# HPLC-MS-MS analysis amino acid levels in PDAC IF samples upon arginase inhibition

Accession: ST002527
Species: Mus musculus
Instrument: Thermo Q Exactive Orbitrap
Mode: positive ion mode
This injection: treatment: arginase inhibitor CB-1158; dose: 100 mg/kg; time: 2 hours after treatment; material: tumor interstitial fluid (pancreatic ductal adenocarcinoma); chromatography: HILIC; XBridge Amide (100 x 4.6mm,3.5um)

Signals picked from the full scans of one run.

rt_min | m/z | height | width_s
8.36 | 245.186 | 2.3e5 | 10
8.36 | 247.128 | 2.2e5 | 9
8.36 | 213.063 | 2.2e5 | 10
8.36 | 241.029 | 2.2e5 | 7
8.36 | 188.175 | 2.1e5 | 27
8.36 | 218.943 | 2.1e5 | 9
8.36 | 272.977 | 2.0e5 | 6
8.36 | 191.139 | 2.0e5 | 10
8.36 | 186.995 | 1.9e5 | 10
8.36 | 138.938 | 1.8e5 | 10
8.36 | 348.068 | 1.8e5 | 10
8.36 | 292.102 | 1.5e5 | 9
8.36 | 380.148 | 1.5e5 | 6
8.36 | 197.089 | 1.5e5 | 7
8.36 | 237.979 | 1.3e5 | 16
8.36 | 123.084 | 1.3e5 | 15
8.36 | 114.893 | 1.2e5 | 22
8.36 | 94.930 | 1.2e5 | 16
8.36 | 98.919 | 1.1e5 | 20
8.36 | 370.050 | 9.8e4 | 6
8.36 | 274.092 | 9.3e4 | 7
8.36 | 170.129 | 9.3e4 | 17
8.36 | 180.978 | 9.2e4 | 7
8.36 | 160.901 | 9.1e4 | 9
8.36 | 127.086 | 8.7e4 | 27
8.36 | 135.003 | 8.7e4 | 14
8.36 | 270.982 | 8.7e4 | 13
8.36 | 150.977 | 8.6e4 | 11
8.36 | 96.044 | 8.4e4 | 79
8.36 | 252.972 | 8.1e4 | 13
8.36 | 122.964 | 7.2e4 | 12
8.36 | 278.955 | 7.0e4 | 10
8.36 | 174.033 | 7.0e4 | 13
8.36 | 236.998 | 7.0e4 | 7
8.36 | 144.927 | 7.0e4 | 10
8.36 | 258.237 | 6.8e4 | 22
8.36 | 311.123 | 5.8e4 | 6
8.36 | 364.116 | 5.8e4 | 6
8.36 | 178.040 | 5.3e4 | 16
8.36 | 158.012 | 5.3e4 | 13
8.36 | 406.180 | 5.1e4 | 6
8.36 | 141.102 | 5.1e4 | 20
8.36 | 166.950 | 5.0e4 | 9
8.36 | 354.076 | 4.5e4 | 6
8.36 | 129.054 | 4.3e4 | 10
8.36 | 255.008 | 3.5e4 | 15
8.36 | 99.055 | 3.5e4 | 17
8.36 | 268.945 | 3.4e4 | 9
8.38 | 153.991 | 1.2e5 | 9
8.43 | 162.089 | 7.2e5 | 11
8.43 | 162.100 | 6.2e5 | 16
8.43 | 162.137 | 5.0e5 | 17
8.43 | 178.971 | 2.1e5 | 10
8.43 | 162.997 | 2.0e5 | 8
8.43 | 92.016 | 1.8e5 | 11
8.43 | 194.945 | 1.3e5 | 8
8.43 | 311.116 | 1.0e5 | 9
8.43 | 154.000 | 9.2e4 | 9
8.43 | 105.113 | 6.8e4 | 14
8.45 | 367.149 | 6.5e5 | 10
8.45 | 149.993 | 4.5e5 | 10
8.45 | 134.018 | 4.0e5 | 13
8.45 | 86.060 | 2.2e5 | 16
8.45 | 220.165 | 1.9e5 | 11
8.45 | 191.124 | 1.7e5 | 13
8.45 | 165.966 | 1.7e5 | 9
8.45 | 93.059 | 1.6e5 | 13
8.45 | 244.094 | 1.5e5 | 11
8.45 | 259.057 | 1.4e5 | 17
8.45 | 147.084 | 1.3e5 | 13
8.45 | 405.105 | 5.9e4 | 11
8.48 | 131.081 | 8.5e5 | 16
8.48 | 192.014 | 6.5e5 | 11
8.48 | 265.212 | 4.7e5 | 8
8.48 | 207.988 | 2.2e5 | 13
8.48 | 183.061 | 1.4e5 | 24
8.48 | 155.055 | 1.4e5 | 8
8.48 | 72.055 | 1.2e5 | 7
8.48 | 80.049 | 1.1e5 | 50
8.48 | 82.048 | 1.1e5 | 73
8.48 | 213.015 | 1.1e5 | 6
8.48 | 60.080 | 1.0e5 | 10
8.48 | 138.026 | 1.0e5 | 10
8.48 | 315.163 | 9.3e4 | 6
8.48 | 114.055 | 9.2e4 | 27
8.48 | 60.081 | 8.9e4 | 19
8.48 | 106.046 | 8.2e4 | 39
8.50 | 132.086 | 6.9e5 | 7
8.50 | 132.059 | 6.3e5 | 7
8.50 | 432.170 | 2.7e5 | 9
8.50 | 132.035 | 2.6e5 | 11
8.50 | 230.044 | 1.8e5 | 11
8.50 | 230.078 | 1.2e5 | 11
8.50 | 160.133 | 9.9e4 | 19
8.52 | 162.190 | 5.3e5 | 7
8.52 | 162.038 | 5.0e5 | 11
8.52 | 176.041 | 4.6e5 | 11
8.52 | 416.197 | 4.2e5 | 9
8.52 | 152.022 | 3.9e5 | 11
8.52 | 90.058 | 3.3e5 | 13
8.52 | 298.175 | 2.8e5 | 11
8.52 | 75.076 | 2.6e5 | 30
8.52 | 161.154 | 1.7e5 | 10
8.52 | 271.071 | 1.6e5 | 11
8.52 | 87.079 | 1.5e5 | 16
8.52 | 177.074 | 1.1e5 | 10
8.52 | 83.062 | 1.0e5 | 11
8.52 | 90.024 | 9.7e4 | 11
8.52 | 90.050 | 9.0e4 | 10
8.52 | 90.045 | 8.8e4 | 11
8.52 | 158.117 | 7.8e4 | 34
8.52 | 85.028 | 7.6e4 | 11
8.52 | 93.065 | 5.4e4 | 29
8.55 | 264.143 | 4.0e5 | 10
8.55 | 91.052 | 2.0e5 | 11
8.55 | 301.101 | 1.8e5 | 10
8.55 | 164.029 | 1.4e5 | 7
8.55 | 169.040 | 1.3e5 | 7
8.55 | 171.029 | 1.3e5 | 9
8.55 | 103.039 | 7.6e4 | 16
8.55 | 89.071 | 5.7e4 | 13
8.57 | 249.155 | 3.1e5 | 6
8.57 | 144.102 | 2.4e5 | 23
8.57 | 120.081 | 2.0e5 | 46
8.57 | 180.003 | 1.8e5 | 6
8.57 | 290.160 | 1.7e5 | 10
8.57 | 217.129 | 1.3e5 | 6
8.57 | 67.042 | 1.3e5 | 20
8.60 | 427.134 | 4.2e5 | 7
8.60 | 255.065 | 2.2e5 | 9
8.60 | 124.079 | 1.4e5 | 10
8.62 | 107.065 | 9.2e5 | 14
8.62 | 78.067 | 7.6e5 | 11
8.62 | 249.131 | 2.9e5 | 7
8.62 | 146.092 | 2.7e5 | 16
8.62 | 362.094 | 1.8e5 | 6
8.62 | 127.080 | 1.6e5 | 10
8.62 | 185.013 | 1.4e5 | 7
8.62 | 231.170 | 1.4e5 | 6
8.62 | 384.149 | 1.4e5 | 10
8.64 | 124.072 | 6.8e5 | 11
8.64 | 356.077 | 3.6e5 | 7
8.64 | 84.044 | 3.1e5 | 4
8.64 | 140.043 | 2.9e5 | 9
8.64 | 191.102 | 2.0e5 | 14
8.64 | 190.143 | 1.6e5 | 13
8.64 | 237.181 | 1.4e5 | 14
8.64 | 189.558 | 1.3e5 | 10
8.64 | 313.107 | 1.2e5 | 16
8.64 | 71.071 | 1.1e5 | 13
8.64 | 105.066 | 8.6e4 | 11
8.64 | 166.102 | 8.2e4 | 7
8.64 | 94.052 | 6.9e4 | 23
8.64 | 70.022 | 6.0e4 | 7
8.64 | 75.063 | 5.2e4 | 10
8.67 | 277.083 | 6.5e5 | 8
8.67 | 198.123 | 4.1e5 | 13
8.67 | 405.634 | 3.0e5 | 7
8.67 | 221.018 | 2.5e5 | 11
8.67 | 258.223 | 2.4e5 | 13
8.67 | 101.034 | 2.2e5 | 11
8.67 | 156.017 | 1.9e5 | 17
8.67 | 174.063 | 1.6e5 | 6
8.67 | 133.061 | 1.5e5 | 6
8.67 | 71.072 | 1.5e5 | 10
8.67 | 161.092 | 1.3e5 | 19
8.67 | 69.027 | 6.6e4 | 6
8.69 | 64.526 | 7.8e5 | 8
8.69 | 166.053 | 7.1e5 | 11
8.69 | 262.128 | 4.8e5 | 10
8.69 | 213.123 | 2.6e5 | 23
8.69 | 299.066 | 2.5e5 | 20
8.69 | 470.225 | 2.0e5 | 10
8.69 | 386.167 | 2.0e5 | 7
8.69 | 252.143 | 1.8e5 | 10
8.69 | 317.157 | 1.7e5 | 16
8.69 | 119.058 | 1.7e5 | 11
8.69 | 227.033 | 1.6e5 | 10
8.69 | 403.194 | 1.4e5 | 6
8.69 | 231.097 | 1.3e5 | 10
8.69 | 84.081 | 9.8e4 | 23
8.69 | 228.232 | 7.7e4 | 20
8.71 | 124.999 | 9.1e5 | 13
8.71 | 98.983 | 2.6e5 | 9
8.71 | 290.086 | 1.4e5 | 8
8.71 | 404.206 | 1.2e5 | 26
8.71 | 64.777 | 1.1e5 | 13
8.71 | 166.061 | 9.5e4 | 7
8.74 | 336.087 | 6.9e5 | 10
8.74 | 129.066 | 6.5e5 | 13
8.74 | 86.096 | 5.5e5 | 40
8.74 | 131.034 | 4.4e5 | 7
8.74 | 130.044 | 3.4e5 | 13
8.74 | 284.106 | 3.2e5 | 13
8.74 | 126.055 | 1.8e5 | 63
8.74 | 192.024 | 1.6e5 | 10
8.74 | 166.026 | 1.3e5 | 7
8.74 | 427.144 | 1.3e5 | 6
8.74 | 346.045 | 1.2e5 | 14
8.74 | 419.314 | 1.1e5 | 33
8.76 | 153.071 | 8.8e5 | 12
8.76 | 149.057 | 8.7e5 | 12
8.76 | 362.083 | 4.7e5 | 7
8.76 | 128.070 | 4.6e5 | 70
8.76 | 117.066 | 4.0e5 | 13
8.76 | 296.083 | 2.8e5 | 17
8.76 | 173.092 | 2.3e5 | 19
8.76 | 89.055 | 2.3e5 | 10
8.76 | 357.212 | 2.1e5 | 10
8.76 | 195.122 | 1.9e5 | 10
8.76 | 332.075 | 1.7e5 | 9
8.76 | 153.077 | 1.3e5 | 10
8.76 | 443.118 | 1.3e5 | 10
8.76 | 172.060 | 1.2e5 | 7
8.76 | 145.097 | 1.2e5 | 33
8.76 | 157.097 | 1.1e5 | 35
8.76 | 110.060 | 1.1e5 | 17
8.76 | 185.092 | 8.2e4 | 22
8.76 | 174.131 | 6.9e4 | 12
8.79 | 147.081 | 7.4e5 | 12
8.79 | 130.055 | 5.6e5 | 10
8.79 | 473.164 | 5.1e5 | 10
8.79 | 130.054 | 4.8e5 | 12
8.79 | 130.045 | 4.6e5 | 12
8.79 | 131.047 | 2.8e5 | 12
8.79 | 486.219 | 2.7e5 | 9
8.79 | 189.123 | 2.3e5 | 12
8.79 | 219.097 | 2.0e5 | 7
8.79 | 191.040 | 1.9e5 | 10
8.79 | 130.040 | 1.3e5 | 7
8.79 | 246.206 | 1.3e5 | 14
8.79 | 124.059 | 8.3e4 | 17
8.79 | 208.162 | 6.4e4 | 13
8.79 | 75.031 | 5.6e4 | 6
8.81 | 207.998 | 4.9e5 | 12
8.81 | 298.070 | 3.0e5 | 23
8.81 | 87.044 | 2.7e5 | 13
8.81 | 60.081 | 2.6e5 | 17
8.81 | 190.118 | 1.8e5 | 9
8.81 | 236.992 | 1.5e5 | 19
8.81 | 364.063 | 1.5e5 | 14
8.81 | 495.147 | 1.4e5 | 6
8.81 | 127.087 | 1.0e5 | 33
8.81 | 74.015 | 9.9e4 | 17
8.84 | 261.144 | 4.4e5 | 7
8.84 | 205.129 | 4.4e5 | 6
8.84 | 147.097 | 3.3e5 | 9
8.84 | 229.118 | 3.2e5 | 12
8.84 | 147.057 | 2.6e5 | 6
8.84 | 222.144 | 2.2e5 | 6
8.84 | 147.012 | 2.0e5 | 9
8.84 | 130.066 | 1.8e5 | 9
8.84 | 147.089 | 1.7e5 | 7
8.84 | 147.055 | 1.6e5 | 10
8.84 | 370.041 | 1.5e5 | 7
8.84 | 130.033 | 1.4e5 | 6
8.84 | 130.104 | 1.2e5 | 13
8.84 | 152.141 | 1.1e5 | 9
8.84 | 369.212 | 9.6e4 | 7
8.84 | 408.980 | 9.3e4 | 7
8.86 | 147.070 | 9.2e5 | 7
8.86 | 362.131 | 7.8e5 | 7
8.86 | 431.118 | 5.8e5 | 9
8.86 | 167.021 | 2.7e5 | 7
8.86 | 147.115 | 2.3e5 | 7
8.86 | 225.970 | 2.1e5 | 10
8.86 | 147.086 | 2.1e5 | 7
8.86 | 407.996 | 1.3e5 | 6
8.86 | 229.986 | 1.0e5 | 12
8.86 | 135.977 | 9.8e4 | 7
8.86 | 217.060 | 9.5e4 | 10
8.86 | 199.999 | 9.0e4 | 13
8.86 | 175.110 | 8.6e4 | 22
8.86 | 69.045 | 8.2e4 | 13
8.88 | 245.233 | 7.8e5 | 12
8.88 | 215.223 | 5.4e5 | 10
8.88 | 118.079 | 4.4e5 | 19
8.88 | 276.000 | 3.7e5 | 12
8.88 | 174.149 | 3.5e5 | 10
8.88 | 469.074 | 2.7e5 | 9
8.88 | 438.043 | 1.6e5 | 7
8.88 | 369.056 | 1.6e5 | 10
8.88 | 211.273 | 1.4e5 | 9
8.88 | 99.055 | 1.1e5 | 13
8.88 | 432.920 | 1.0e5 | 6
8.88 | 407.012 | 9.9e4 | 6
8.88 | 115.063 | 6.4e4 | 13
8.91 | 88.039 | 3.6e5 | 10
8.91 | 144.065 | 3.4e5 | 15
8.91 | 462.967 | 2.9e5 | 9
8.91 | 216.074 | 2.1e5 | 10
8.91 | 161.130 | 2.1e5 | 9
8.91 | 356.025 | 2.0e5 | 9
8.91 | 116.034 | 2.0e5 | 14
8.91 | 394.964 | 1.5e5 | 7
8.91 | 129.139 | 1.3e5 | 9
8.91 | 160.208 | 9.2e4 | 7
8.91 | 276.191 | 7.9e4 | 9
8.91 | 208.048 | 6.9e4 | 7
8.93 | 193.982 | 5.5e5 | 9
8.93 | 160.126 | 4.1e5 | 10
8.93 | 160.128 | 4.0e5 | 7
8.93 | 393.981 | 3.1e5 | 7
8.93 | 475.999 | 1.5e5 | 9
8.93 | 74.024 | 1.3e5 | 9
8.93 | 480.090 | 1.0e5 | 7
8.93 | 116.030 | 9.4e4 | 7
8.93 | 157.061 | 7.8e4 | 7
8.93 | 92.046 | 7.6e4 | 7
8.96 | 125.000 | 6.1e5 | 6
8.96 | 380.949 | 3.1e5 | 9
8.96 | 396.175 | 3.1e5 | 7
8.96 | 156.042 | 3.1e5 | 6
8.96 | 260.053 | 2.7e5 | 12
8.96 | 96.927 | 2.6e5 | 7
8.96 | 160.138 | 2.4e5 | 12
8.96 | 237.987 | 2.4e5 | 10
8.96 | 418.905 | 2.3e5 | 7
8.96 | 153.949 | 1.8e5 | 14
8.96 | 472.087 | 1.7e5 | 7
8.96 | 216.965 | 1.7e5 | 10
8.96 | 154.955 | 1.5e5 | 17
8.96 | 441.056 | 1.4e5 | 11
8.96 | 403.099 | 1.2e5 | 9
8.96 | 385.959 | 1.1e5 | 6
8.96 | 198.993 | 1.1e5 | 6
8.96 | 434.130 | 1.1e5 | 6
8.96 | 304.990 | 1.1e5 | 6
8.96 | 233.078 | 9.4e4 | 16
8.96 | 467.977 | 8.6e4 | 6
8.96 | 160.110 | 7.1e4 | 7
8.98 | 386.025 | 7.8e5 | 16
8.98 | 394.042 | 7.7e5 | 11
8.98 | 320.964 | 5.8e5 | 10
8.98 | 282.050 | 5.2e5 | 7
8.98 | 389.951 | 5.2e5 | 9
8.98 | 428.024 | 4.0e5 | 9
8.98 | 210.940 | 4.0e5 | 19
8.98 | 163.090 | 3.6e5 | 13
8.98 | 307.933 | 3.1e5 | 10
8.98 | 252.923 | 3.1e5 | 9
8.98 | 270.162 | 2.4e5 | 29
8.98 | 390.068 | 2.1e5 | 7
8.98 | 231.938 | 1.7e5 | 9
8.98 | 87.055 | 1.6e5 | 9
8.98 | 298.008 | 1.4e5 | 9
8.98 | 322.963 | 1.3e5 | 11
8.98 | 391.949 | 1.2e5 | 7
8.98 | 329.915 | 1.1e5 | 6
8.98 | 283.889 | 1.1e5 | 6
8.98 | 200.988 | 9.8e4 | 13
8.98 | 380.027 | 9.3e4 | 6
8.98 | 281.028 | 7.3e4 | 12
8.98 | 335.964 | 7.1e4 | 9
9.01 | 159.076 | 9.1e5 | 11
9.01 | 203.044 | 8.5e5 | 17
9.01 | 182.117 | 6.5e5 | 11
9.01 | 194.032 | 5.9e5 | 17
9.01 | 345.889 | 5.8e5 | 9
9.01 | 117.084 | 5.2e5 | 11
9.01 | 187.967 | 4.7e5 | 11
9.01 | 249.910 | 3.8e5 | 9
9.01 | 121.087 | 3.2e5 | 13
9.01 | 418.941 | 2.7e5 | 9
9.01 | 261.928 | 2.5e5 | 14
9.01 | 237.979 | 1.9e5 | 20
9.01 | 465.980 | 1.9e5 | 7
9.01 | 245.115 | 1.7e5 | 23
9.01 | 205.120 | 1.7e5 | 9
9.01 | 487.928 | 1.6e5 | 9
9.01 | 361.232 | 1.5e5 | 9
9.01 | 195.977 | 1.5e5 | 11
9.01 | 427.040 | 1.1e5 | 7
9.01 | 246.004 | 1.1e5 | 10
9.01 | 275.943 | 9.7e4 | 6
9.01 | 109.076 | 8.8e4 | 20
9.01 | 219.917 | 8.6e4 | 9
9.01 | 445.864 | 7.6e4 | 6
9.01 | 470.081 | 5.5e4 | 10
9.03 | 279.938 | 8.3e5 | 10
9.03 | 136.944 | 7.5e5 | 10
9.03 | 306.949 | 6.1e5 | 10
9.03 | 423.981 | 4.6e5 | 14
9.03 | 377.915 | 4.5e5 | 10
9.03 | 136.062 | 4.5e5 | 22
9.03 | 220.072 | 4.3e5 | 11
9.03 | 381.922 | 3.4e5 | 11
9.03 | 475.099 | 3.4e5 | 9
9.03 | 437.143 | 2.9e5 | 10
9.03 | 136.957 | 2.7e5 | 14
9.03 | 234.927 | 2.6e5 | 7
9.03 | 443.865 | 2.6e5 | 9
9.03 | 177.088 | 2.2e5 | 17
9.03 | 258.028 | 2.1e5 | 11
9.03 | 404.925 | 2.0e5 | 10
9.03 | 347.887 | 1.8e5 | 9
9.03 | 242.998 | 1.8e5 | 14
9.03 | 138.114 | 1.7e5 | 13
9.03 | 379.913 | 1.4e5 | 10
9.03 | 308.947 | 1.3e5 | 9
